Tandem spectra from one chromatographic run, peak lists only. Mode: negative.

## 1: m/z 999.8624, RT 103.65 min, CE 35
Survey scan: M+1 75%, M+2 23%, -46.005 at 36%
764.0884:13 899.6559:10 945.2676:9 955.1724:5 963.5779:10 981.3157:45 982.6013:100

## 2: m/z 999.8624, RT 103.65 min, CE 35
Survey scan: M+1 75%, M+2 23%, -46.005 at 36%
420.8873:13 588.1227:23 689.5638:17 700.7584:6 767.7576:18 813.5042:27 827.7239:7 913.8335:48 942.0289:26 954.6685:12 957.9719:33 959.2361:22 983.6362:100 984.5276:21 995.8113:21

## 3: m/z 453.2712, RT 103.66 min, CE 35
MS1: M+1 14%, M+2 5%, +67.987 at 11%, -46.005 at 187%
297.2699:1 379.3026:1 389.4756:2 390.4604:1 391.4154:17 395.4211:5 407.3811:100 408.4335:4 409.4851:12 417.3592:2 434.6954:8 435.4871:22

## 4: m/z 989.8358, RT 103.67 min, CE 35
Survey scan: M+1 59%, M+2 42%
565.3696:70 601.5553:56 633.8881:61 699.5281:100 709.7740:24 849.6156:21 867.9128:66 871.2679:61 885.0826:90 915.4911:48 921.4956:22 954.1196:41 972.2415:41 973.8347:31 987.6926:75

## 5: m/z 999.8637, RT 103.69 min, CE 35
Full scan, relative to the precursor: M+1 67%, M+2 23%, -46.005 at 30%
371.4172:66 641.7375:39 691.6614:37 701.8121:24 706.8683:14 748.3259:20 879.1862:12 939.9639:20 941.5287:63 943.8022:17 957.6508:43 969.6432:43 971.4507:15 983.3929:100 984.3827:35 994.5067:23 995.6705:32

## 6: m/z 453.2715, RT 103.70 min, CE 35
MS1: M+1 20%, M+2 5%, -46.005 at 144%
255.2382:1 297.3230:1 309.0599:2 339.1930:3 379.2729:3 381.4250:3 391.3191:38 395.4042:7 407.3095:100 408.4471:2 409.3373:20 417.4207:2 435.0050:17

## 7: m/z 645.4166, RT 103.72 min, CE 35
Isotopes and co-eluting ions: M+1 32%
383.2565:2 389.2372:5 390.4062:4 409.3672:3 431.4355:2 479.0264:3 545.3369:3 557.5657:2 559.9467:4 571.2014:2 576.8158:4 577.5634:3 579.0820:5 581.0952:100 583.6031:4 585.5602:6 587.1033:5 592.2519:3 595.4675:2 599.5858:5 601.5316:15 605.8578:5 609.4704:3 611.2707:6 625.0376:4 627.3769:13 628.8105:16 629.7377:3

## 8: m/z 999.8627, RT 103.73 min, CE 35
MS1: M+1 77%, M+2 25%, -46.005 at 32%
442.5243:35 705.4656:25 729.5502:18 731.6587:16 761.6963:7 774.0764:19 799.3055:15 825.0483:9 831.9348:12 901.6852:13 911.3390:33 914.4749:21 916.7743:16 935.9222:17 982.6515:11 983.7250:100 995.7102:14

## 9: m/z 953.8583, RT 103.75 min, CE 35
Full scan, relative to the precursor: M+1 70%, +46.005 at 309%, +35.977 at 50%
699.6328:85 935.5959:1 937.8028:100

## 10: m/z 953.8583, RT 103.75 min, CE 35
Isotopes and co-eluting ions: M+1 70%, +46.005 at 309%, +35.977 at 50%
699.5733:23 700.5912:67 937.4888:2 938.7868:100 939.4335:1

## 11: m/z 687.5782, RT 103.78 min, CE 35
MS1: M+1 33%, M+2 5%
465.4667:1 601.3044:1 623.8978:1 625.5467:1 626.4895:1 629.4990:1 641.6494:100 643.5823:3 659.4159:2 667.0519:2 669.3406:5 670.8733:1 672.6639:1

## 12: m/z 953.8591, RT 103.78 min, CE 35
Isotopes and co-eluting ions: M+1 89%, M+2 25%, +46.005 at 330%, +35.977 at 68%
699.6885:78 937.8154:100

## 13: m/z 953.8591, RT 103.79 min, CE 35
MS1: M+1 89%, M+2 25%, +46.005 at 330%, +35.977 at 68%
624.5737:1 699.5914:36 700.6341:54 937.6103:4 938.2683:9 938.8947:100

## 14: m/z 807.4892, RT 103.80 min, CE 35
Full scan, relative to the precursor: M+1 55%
249.3050:28 275.1307:17 293.2196:44 485.2014:19 513.0468:12 529.1570:13 591.5065:12 605.5880:14 631.6605:11 675.4007:14 677.5597:13 704.9045:38 718.7974:20 721.3608:13 732.8053:12 744.7228:11 745.7787:15 746.8011:31 747.7516:38 749.5977:17 760.4478:15 761.3257:64 762.2365:12 762.8406:26 763.5048:25 787.2368:10 788.7871:60 789.6961:100

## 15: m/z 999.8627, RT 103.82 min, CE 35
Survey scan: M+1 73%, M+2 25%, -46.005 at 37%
607.0189:15 614.0994:11 651.0787:34 668.2775:13 759.7075:17 782.7943:35 805.7927:24 893.0564:30 900.9655:24 913.8162:20 947.1163:21 968.4435:11 970.8580:53 982.3462:100 983.4896:13

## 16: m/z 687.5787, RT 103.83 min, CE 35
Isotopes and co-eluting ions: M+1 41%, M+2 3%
281.2978:1 599.3251:2 619.3808:2 641.6623:100 642.9990:1 643.7286:3 669.2507:4 671.2029:2

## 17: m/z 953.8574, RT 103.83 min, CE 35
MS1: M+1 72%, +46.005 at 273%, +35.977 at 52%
699.5583:94 937.8306:100

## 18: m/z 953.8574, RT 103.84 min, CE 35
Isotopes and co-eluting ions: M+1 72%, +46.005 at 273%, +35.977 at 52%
699.6760:29 700.6083:63 702.8835:1 937.6504:3 938.8047:100 939.4599:2

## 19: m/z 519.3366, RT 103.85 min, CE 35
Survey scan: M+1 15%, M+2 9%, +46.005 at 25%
223.1684:1 265.0586:16 266.1511:3 459.2562:1 465.3664:1 475.3690:36 476.4053:11 477.4857:2 478.3937:1 499.5151:1 501.4150:100 502.3577:35 503.3922:38 504.4135:14

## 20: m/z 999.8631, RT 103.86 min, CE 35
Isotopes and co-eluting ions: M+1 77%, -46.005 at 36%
578.5598:10 654.5229:12 669.2920:28 715.7885:17 748.6940:10 826.3934:11 849.2402:9 892.5135:16 908.4268:25 942.4232:15 956.9080:28 961.1174:20 967.6128:14 981.0492:25 982.1313:66 982.7538:100 983.8125:84 996.6667:21

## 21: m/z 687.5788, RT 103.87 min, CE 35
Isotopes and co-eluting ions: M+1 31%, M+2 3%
255.3197:1 433.6608:1 567.4774:1 599.3990:1 629.5906:1 633.5353:1 641.5883:100 643.6199:2 651.2911:3 656.0182:2 666.8271:2 669.4910:7 671.3096:2

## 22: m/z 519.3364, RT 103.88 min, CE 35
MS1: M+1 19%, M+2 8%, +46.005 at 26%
265.0921:16 266.0253:3 475.3680:36 476.3613:14 477.4321:3 499.3544:1 500.8075:7 501.4077:100 502.3860:40 503.3553:37 504.4046:16

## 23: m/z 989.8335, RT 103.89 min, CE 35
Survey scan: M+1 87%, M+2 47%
374.1451:11 529.4332:16 552.3730:26 606.6440:20 699.8900:28 763.9269:12 812.0936:25 837.5305:71 838.1552:66 879.8625:70 880.9514:41 891.0403:36 898.5922:12 911.9332:17 913.0280:9 917.7638:11 971.8672:100

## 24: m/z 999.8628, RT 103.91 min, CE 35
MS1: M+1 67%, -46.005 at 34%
592.8821:15 671.3589:8 681.4290:11 727.4568:9 790.4944:12 809.3384:11 937.3730:16 938.3787:7 939.0002:9 957.2539:22 980.9164:9 982.4600:100 983.4418:31 985.0157:13

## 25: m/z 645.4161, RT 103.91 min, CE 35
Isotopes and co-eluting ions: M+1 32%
285.1415:2 389.1696:3 390.3627:6 419.1470:2 479.6552:2 485.0002:2 541.4512:3 547.5216:2 557.3388:3 558.3450:5 561.1849:2 564.4902:2 569.6003:5 571.3238:4 577.6331:2 580.9627:100 583.5161:2 585.7647:5 586.6722:2 599.4393:6 600.6998:2 601.8170:18 603.2789:3 605.1055:3 611.3707:3 618.6675:3 627.6118:16 628.7360:11

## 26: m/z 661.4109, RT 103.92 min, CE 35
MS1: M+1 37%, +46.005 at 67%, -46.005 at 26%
393.3058:15 467.1440:7 520.5482:5 542.2812:6 549.3704:4 550.1824:8 558.0381:7 559.7596:6 576.3563:11 577.6612:10 581.6693:4 598.5080:9 599.5925:23 600.7563:17 601.8752:14 603.5773:4 615.7074:8 616.4169:48 617.6724:100 618.7337:53 620.0039:7 625.6198:5 633.7532:7 642.7379:57 643.6056:76 644.6027:57 645.9465:12 647.2119:5

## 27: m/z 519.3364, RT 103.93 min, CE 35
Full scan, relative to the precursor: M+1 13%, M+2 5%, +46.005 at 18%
265.0946:11 266.1533:3 463.3073:1 473.3810:1 475.3599:35 476.3426:12 477.3281:2 491.4128:1 501.3646:100 502.4155:40 503.3724:44 504.3896:15

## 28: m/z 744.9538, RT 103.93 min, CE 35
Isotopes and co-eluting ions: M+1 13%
412.2836:6 413.2940:8 414.3389:12 462.4737:1 507.2386:2 508.3362:2 665.8386:1 681.0468:100 684.4113:1 724.9144:1 726.8992:3 727.9815:2

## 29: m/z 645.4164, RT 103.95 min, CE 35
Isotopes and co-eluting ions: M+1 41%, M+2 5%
221.1490:1 387.4753:1 388.3085:4 390.4648:7 407.4885:1 421.4526:1 423.4529:2 461.4521:1 463.4173:2 496.7578:1 544.9227:1 547.4317:3 553.3412:1 576.9106:3 577.5937:4 580.9974:100 583.8039:2 585.5601:2 598.7299:1 599.6992:1 601.5635:10 602.4595:2 609.6623:1 611.6963:2 626.9311:5 627.7223:6 628.6224:11 629.7016:4

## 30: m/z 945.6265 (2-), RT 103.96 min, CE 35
577.2560:12 601.0987:12 675.9305:11 747.5819:27 759.6037:26 801.8350:10 813.9108:22 820.3177:24 843.9378:12 857.7081:17 862.0217:10 865.9508:20 883.4369:8 901.8351:13 910.7623:31 915.5803:24 927.7386:100 928.6274:14

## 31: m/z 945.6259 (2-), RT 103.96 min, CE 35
469.9704:9 602.9833:6 719.5203:10 746.0175:12 880.8880:100 883.8386:15 885.4662:12 897.6861:6 899.9293:15 900.8507:28 901.5799:12 924.9352:38 926.4724:9 928.0660:59

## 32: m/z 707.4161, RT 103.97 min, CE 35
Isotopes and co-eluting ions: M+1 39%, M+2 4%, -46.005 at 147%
339.2524:4 437.8879:5 450.3551:5 463.5622:4 481.5394:4 490.8965:5 508.5634:4 537.4361:7 549.5235:3 591.5745:4 633.8441:6 643.7308:3 645.6819:4 646.6884:5 647.7755:11 648.7631:10 649.7650:9 650.4604:8 654.4937:7 660.9468:4 661.8707:11 663.6795:26 664.6434:3 671.5951:3 673.2573:14 673.9670:4 689.6569:100 690.7097:30

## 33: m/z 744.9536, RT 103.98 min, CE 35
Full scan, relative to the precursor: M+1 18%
412.2037:5 413.3340:8 414.3743:10 415.3420:1 507.8109:2 681.0132:100 700.7189:2 701.5768:3 726.4106:3 727.7302:2

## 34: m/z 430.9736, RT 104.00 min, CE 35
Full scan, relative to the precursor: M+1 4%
144.1783:3 144.9917:4 146.0348:2 159.8856:2 160.9339:7 161.8252:5 168.9152:55 175.9339:5 176.9977:9 231.1171:10 268.0342:2 268.9326:3 281.1019:52 343.1141:2 368.3984:5 370.3214:8 385.3122:4 386.3150:2 387.2870:4 394.3042:17 395.2442:4 397.3210:4 400.2784:2 410.3963:5 412.2672:100 413.3062:24 415.0887:14 416.2323:5

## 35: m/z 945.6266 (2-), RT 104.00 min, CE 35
311.9327:18 521.2639:22 539.2368:49 621.4767:8 647.9144:11 757.8260:25 758.4599:10 759.2607:17 760.3950:18 790.1889:14 823.9257:18 857.8078:16 867.0251:15 867.9914:34 871.3090:16 872.1586:21 873.6819:60 883.4753:31 884.8885:17 891.2867:11 899.6976:30 900.6038:20 901.5739:33 909.6405:32 910.5111:50 911.2662:12 928.0421:100 928.9401:71

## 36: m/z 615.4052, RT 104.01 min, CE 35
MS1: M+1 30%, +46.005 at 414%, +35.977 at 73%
203.1095:4 235.1940:4 317.2852:4 353.2830:4 359.3223:5 377.3055:4 395.4879:5 407.4715:7 427.3211:4 433.3180:4 435.4747:5 459.1692:4 471.2087:5 473.5206:5 513.2651:6 521.1418:5 539.4174:18 541.3929:4 543.4023:4 547.4282:5 555.4166:8 557.3909:32 561.3002:15 571.3833:9 579.5578:44 585.5906:4 595.2146:4 597.3809:100

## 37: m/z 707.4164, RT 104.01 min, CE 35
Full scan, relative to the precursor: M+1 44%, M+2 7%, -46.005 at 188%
436.0983:4 437.4413:4 452.2510:3 455.0626:4 507.5748:3 563.4073:4 603.4745:3 617.5693:3 618.8281:4 620.5466:5 621.5565:5 627.4548:4 633.5496:5 634.6781:4 645.6382:10 646.7569:5 647.6568:13 648.6395:12 649.7112:17 661.7376:3 663.7158:21 664.6756:6 673.7198:16 679.6856:3 689.5818:100 690.5845:26 691.4050:5 693.3702:4

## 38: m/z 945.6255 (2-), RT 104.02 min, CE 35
602.8731:25 726.8168:40 735.6196:8 740.7001:8 778.6898:18 801.6718:15 825.8947:26 846.0851:18 846.8754:39 857.5448:21 870.4006:26 874.3419:37 880.9207:19 883.8041:35 887.5016:15 899.9602:40 902.7364:35 905.5866:18 926.1118:19 928.1134:100 929.2371:45

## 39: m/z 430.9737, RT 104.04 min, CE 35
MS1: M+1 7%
143.8976:4 144.9194:5 158.8936:5 159.9478:4 160.9039:5 161.9640:3 162.8516:3 168.9885:38 177.0117:5 218.9997:4 231.0365:11 269.0386:4 281.0191:50 331.1638:2 356.3181:6 369.1709:3 370.3321:3 386.1646:2 387.3946:7 394.2253:10 395.2697:4 397.2427:7 398.4390:3 400.3958:4 410.3904:3 412.2918:100 413.2837:25 415.2713:6

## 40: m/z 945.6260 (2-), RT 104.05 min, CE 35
353.5864:13 373.9149:11 467.4783:45 518.5596:11 549.6624:22 717.9330:16 719.7134:14 759.8325:21 761.8566:74 836.6230:16 843.7855:36 847.0640:26 884.0313:23 885.2163:100 899.8404:23 901.4262:13 909.3697:44 911.0491:7 918.4635:13 927.8005:91 928.7491:37 1651.2391:27

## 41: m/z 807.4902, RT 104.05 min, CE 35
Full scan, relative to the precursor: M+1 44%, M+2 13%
247.2532:9 265.3300:55 277.1689:73 309.3014:12 493.3158:10 507.3537:11 513.1104:19 563.7181:11 567.3516:9 597.5773:12 606.5396:12 633.1133:9 649.8105:9 690.7545:12 703.3203:12 731.6469:8 745.8318:11 747.7614:14 748.8397:23 749.6318:13 760.5628:11 761.3298:49 762.9573:24 763.8045:12 769.3335:13 777.6400:10 788.7226:77 789.6497:100

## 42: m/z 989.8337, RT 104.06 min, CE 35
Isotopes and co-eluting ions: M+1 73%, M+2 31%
330.1939:43 520.3224:19 674.3683:20 743.7612:40 764.8170:17 928.6062:30 948.4830:29 955.6818:27 972.8916:100

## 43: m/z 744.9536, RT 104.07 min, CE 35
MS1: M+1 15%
412.3402:8 413.2871:9 414.2645:9 415.4253:2 508.3751:2 680.9981:100 683.1270:1 684.6873:1 700.6206:2 701.7585:4 709.4756:1 726.4221:6 727.5756:3 728.6499:3

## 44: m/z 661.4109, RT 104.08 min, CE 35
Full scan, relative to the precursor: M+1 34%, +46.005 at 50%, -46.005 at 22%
269.1606:7 433.2468:20 493.3860:5 539.5984:6 545.8183:5 557.3465:6 561.5952:6 571.3863:6 573.6299:5 577.4317:13 578.9619:4 587.3041:5 589.1990:6 593.7259:7 596.9903:25 598.0601:8 599.6662:18 601.4219:18 615.2320:51 616.6725:28 617.6939:100 625.5292:8 630.7812:8 633.2921:6 640.5627:4 641.2152:7 642.6118:17 643.5591:79

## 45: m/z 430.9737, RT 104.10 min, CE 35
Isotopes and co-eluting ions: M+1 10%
143.9087:11 144.9217:7 158.9935:5 159.9984:7 160.9608:12 168.9806:44 177.0299:7 177.8412:2 218.9599:3 231.0272:7 269.1889:5 281.0275:44 284.1758:2 285.1568:3 314.1927:4 370.6537:4 372.2973:2 386.4124:2 394.3948:9 395.2230:6 397.4744:5 398.7331:3 400.3149:4 402.1645:3 412.2282:100 413.2990:26 414.7013:4 415.3297:14

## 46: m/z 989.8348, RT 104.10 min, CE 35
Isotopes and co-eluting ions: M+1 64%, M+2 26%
510.3576:21 598.0968:39 719.5796:40 758.6517:58 760.1921:58 777.6780:18 794.9244:78 860.0480:34 910.4481:23 931.0216:28 971.9673:41 972.9664:100

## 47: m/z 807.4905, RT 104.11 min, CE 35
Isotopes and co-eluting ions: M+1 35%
249.3119:10 265.3040:17 277.2111:37 437.5060:12 479.1798:14 513.0311:21 549.8767:10 563.7746:16 579.8648:10 607.5117:11 663.6624:12 672.9041:10 674.9743:16 703.0540:11 707.1423:14 733.7677:19 745.8383:18 746.7214:32 747.6798:47 749.1888:32 761.3840:47 762.7628:39 763.4050:25 764.7026:13 779.8858:20 787.2059:11 788.6631:98 789.7416:100

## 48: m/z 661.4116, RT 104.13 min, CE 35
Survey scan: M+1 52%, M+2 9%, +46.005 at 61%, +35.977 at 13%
255.1162:6 327.3840:4 393.4578:4 433.3828:4 457.1373:4 459.4340:4 501.4777:4 520.8254:7 539.4464:10 557.1385:4 561.5740:6 577.6698:10 579.5554:6 589.7357:8 593.6202:7 597.2991:11 599.7100:6 600.7206:7 601.4769:12 605.7774:8 615.0181:23 615.6857:6 616.6175:8 617.6661:100 619.6871:9 641.0915:4 642.4767:19 643.5401:49

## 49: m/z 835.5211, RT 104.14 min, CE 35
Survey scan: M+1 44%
477.4479:9 549.6854:9 581.3181:20 605.4930:12 621.5811:11 631.6295:12 647.7299:18 653.0391:10 717.9481:7 718.6036:10 733.7906:7 747.6627:8 751.3774:12 759.1064:7 761.0150:8 763.3209:12 773.3795:26 774.9367:23 775.8641:24 776.6772:8 777.6442:28 789.4587:68 790.7304:15 791.6024:9 816.8299:79 817.7581:100 819.4479:26 820.5355:16

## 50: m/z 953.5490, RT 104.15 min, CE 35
699.6553:63 702.7240:1 908.9702:1 935.8544:2 937.7902:100

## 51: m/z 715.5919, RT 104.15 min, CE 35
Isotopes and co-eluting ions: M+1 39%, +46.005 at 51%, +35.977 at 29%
461.3358:42 519.2274:2 669.5436:2 671.9276:1 679.3561:2 697.5317:3 699.5895:100

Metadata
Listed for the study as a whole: Petroselinum crispum, blank sample
Mass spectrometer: LTQ-FT (Thermo Fisher Scientific)
This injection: treatment: greenhouse grown, 15N labeled; organism: Petroselinum crispum; cultivar: Paramount; tissue: shoot
Study: LC-MS analysis of parsley
Accession: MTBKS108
